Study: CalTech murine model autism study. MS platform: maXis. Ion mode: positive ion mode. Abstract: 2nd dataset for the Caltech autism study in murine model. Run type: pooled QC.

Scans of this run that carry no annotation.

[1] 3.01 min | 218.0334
(98.973; 0.42)
(116.985; 0.33)
(117.985; 0.08)
(131.971; 0.11)
(135.003; 0.10)
(148.005; 0.07)
(148.991; 0.07)
(150.969; 0.13)
(156.977; 0.08)
(158.012; 0.09)
(158.998; 0.23)
(174.984; 0.09)
(176.923; 0.11)
(176.971; 0.12)
(177.006; 0.71)
(178.943; 0.07)
(189.127; 0.08)
(194.960; 0.08)
(195.018; 1.00)
(196.141; 0.11)
(200.020; 0.10)
(200.983; 0.13)

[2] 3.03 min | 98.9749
(87.004; 0.11)
(96.008; 0.09)
(98.975; 1.00)

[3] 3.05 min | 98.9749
(87.005; 0.21)
(96.010; 0.05)
(97.007; 0.08)
(98.974; 1.00)

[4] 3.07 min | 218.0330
(97.064; 0.08)
(98.975; 1.00)
(116.986; 0.31)
(128.990; 0.11)
(134.998; 0.10)
(139.999; 0.07)
(143.955; 0.08)
(146.995; 0.07)
(151.964; 0.11)
(154.931; 0.07)
(156.976; 0.21)
(158.013; 0.08)
(158.989; 0.18)
(163.927; 0.09)
(164.028; 0.10)
(174.991; 0.08)
(175.961; 0.07)
(177.004; 0.56)
(195.019; 0.92)
(200.021; 0.08)
(209.032; 0.10)
(213.024; 0.21)

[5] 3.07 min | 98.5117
(77.994; 0.47)
(87.004; 1.00)
(96.011; 0.44)

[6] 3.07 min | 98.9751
(87.003; 0.35)
(96.009; 0.10)
(98.974; 1.00)

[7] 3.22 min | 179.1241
(91.053; 0.28)
(95.974; 0.26)
(98.975; 0.90)
(102.968; 0.33)
(119.046; 1.00)
(121.052; 0.27)
(134.961; 0.29)
(147.079; 0.25)
(164.035; 0.34)
(165.967; 0.15)
(176.024; 0.38)

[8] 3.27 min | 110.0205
(77.997; 0.20)
(86.006; 0.09)
(87.004; 1.00)
(89.019; 0.17)
(96.010; 0.15)
(108.017; 0.16)

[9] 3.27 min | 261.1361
(84.045; 0.10)
(98.974; 0.81)
(116.986; 0.21)
(134.997; 0.07)
(140.007; 0.08)
(158.991; 0.28)
(160.990; 0.08)
(165.033; 0.10)
(168.869; 0.07)
(173.055; 0.17)
(175.985; 0.09)
(176.022; 0.08)
(176.986; 0.07)
(177.009; 1.00)
(179.013; 0.07)
(187.925; 0.12)
(195.015; 0.61)
(218.034; 0.07)
(219.102; 0.07)
(237.020; 0.11)
(237.046; 0.07)
(255.036; 0.09)

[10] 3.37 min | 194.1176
(93.067; 0.07)
(128.985; 0.05)
(133.907; 0.05)
(135.043; 0.06)
(137.072; 0.08)
(137.952; 0.11)
(148.968; 0.06)
(149.016; 0.04)
(153.009; 0.08)
(153.974; 0.10)
(155.972; 0.07)
(158.999; 0.07)
(168.984; 0.08)
(171.994; 0.05)
(177.002; 0.09)
(191.051; 0.08)
(194.115; 1.00)

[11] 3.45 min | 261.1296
(98.973; 0.63)
(116.986; 0.25)
(135.121; 0.10)
(153.008; 0.21)
(158.015; 0.36)
(158.997; 0.39)
(169.981; 0.16)
(176.933; 0.14)
(177.009; 1.00)
(182.118; 0.21)
(188.048; 0.15)
(193.020; 0.13)
(195.018; 0.40)
(196.020; 0.11)
(200.031; 0.12)
(210.122; 0.11)
(213.027; 0.15)
(218.942; 0.11)
(232.084; 0.11)
(242.808; 0.13)
(243.016; 0.11)
(261.130; 0.88)

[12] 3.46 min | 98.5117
(77.998; 0.70)
(80.972; 0.13)
(87.004; 1.00)
(95.028; 0.25)
(96.014; 0.16)

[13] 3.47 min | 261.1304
(98.975; 0.28)
(116.989; 0.11)
(130.964; 0.11)
(153.005; 0.09)
(157.051; 0.08)
(158.995; 0.22)
(177.007; 0.44)
(178.015; 0.10)
(179.113; 0.12)
(191.969; 0.09)
(195.018; 0.53)
(196.990; 0.08)
(197.979; 0.10)
(218.943; 0.13)
(219.020; 0.12)
(236.934; 0.09)
(237.026; 0.29)
(240.998; 0.10)
(245.935; 0.14)
(245.970; 0.10)
(258.865; 0.08)
(261.131; 1.00)

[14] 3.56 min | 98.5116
(79.017; 0.18)
(82.997; 0.10)
(86.006; 0.28)
(87.003; 1.00)
(89.003; 0.12)
(96.010; 0.71)

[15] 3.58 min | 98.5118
(82.994; 0.09)
(87.003; 1.00)
(88.968; 0.09)
(96.010; 0.32)

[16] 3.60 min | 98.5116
(78.000; 0.45)
(86.007; 0.33)
(87.002; 0.95)
(88.061; 0.14)
(90.945; 0.26)
(96.008; 1.00)

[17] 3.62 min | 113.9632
(90.945; 0.21)
(99.007; 0.13)
(100.943; 0.14)
(103.943; 0.05)
(113.963; 1.00)

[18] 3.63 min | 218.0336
(95.015; 0.14)
(98.972; 0.29)
(110.976; 0.11)
(116.989; 0.21)
(140.988; 0.12)
(149.089; 0.16)
(157.046; 0.12)
(158.013; 0.28)
(158.996; 0.54)
(165.947; 0.10)
(176.020; 0.13)
(177.008; 0.59)
(191.024; 0.14)
(192.009; 0.14)
(194.035; 0.11)
(195.017; 1.00)
(198.992; 0.22)
(199.035; 0.11)
(201.079; 0.13)
(203.946; 0.17)
(204.034; 0.16)
(211.992; 0.11)

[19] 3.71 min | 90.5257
(77.999; 0.17)
(87.004; 1.00)
(87.505; 0.19)

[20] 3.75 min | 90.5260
(77.999; 0.21)
(79.017; 0.07)
(82.997; 0.08)
(87.005; 1.00)
(88.022; 0.16)

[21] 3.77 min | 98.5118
(87.005; 1.00)
(87.052; 0.32)
(96.011; 0.73)

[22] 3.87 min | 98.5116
(77.997; 0.74)
(87.004; 0.85)
(96.010; 1.00)

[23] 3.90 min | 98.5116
(87.002; 1.00)
(95.014; 0.27)
(96.011; 0.31)

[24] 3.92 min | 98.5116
(87.002; 0.44)
(93.001; 0.13)
(96.008; 1.00)
(97.010; 0.71)

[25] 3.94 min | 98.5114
(81.961; 0.80)
(87.003; 1.00)
(96.005; 0.80)

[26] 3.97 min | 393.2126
(86.058; 0.09)
(149.019; 0.14)
(208.092; 0.10)
(212.933; 0.09)
(235.987; 0.07)
(247.088; 0.10)
(255.013; 0.08)
(265.977; 0.13)
(266.040; 0.10)
(274.976; 0.16)
(293.073; 0.11)
(296.932; 0.09)
(297.875; 0.11)
(308.875; 0.08)
(310.996; 0.07)
(337.198; 0.08)
(340.989; 0.09)
(349.922; 0.08)
(367.687; 0.09)
(373.842; 0.07)
(391.182; 0.10)
(393.211; 1.00)

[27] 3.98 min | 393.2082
(135.003; 0.06)
(194.871; 0.08)
(207.029; 0.10)
(232.963; 0.06)
(234.941; 0.08)
(264.886; 0.07)
(268.091; 0.07)
(269.015; 0.07)
(291.161; 0.05)
(292.928; 0.05)
(298.025; 0.08)
(323.987; 0.10)
(331.210; 0.05)
(341.916; 0.12)
(344.927; 0.06)
(345.954; 0.06)
(351.252; 0.06)
(352.919; 0.07)
(366.074; 0.10)
(368.902; 0.07)
(368.946; 0.12)
(393.208; 1.00)

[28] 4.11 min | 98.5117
(87.003; 0.66)
(96.010; 0.23)
(98.511; 1.00)

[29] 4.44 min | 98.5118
(87.004; 1.00)
(96.009; 0.96)

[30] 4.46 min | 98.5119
(86.007; 0.53)
(87.005; 1.00)
(87.111; 0.45)
(89.011; 0.21)
(96.007; 0.54)
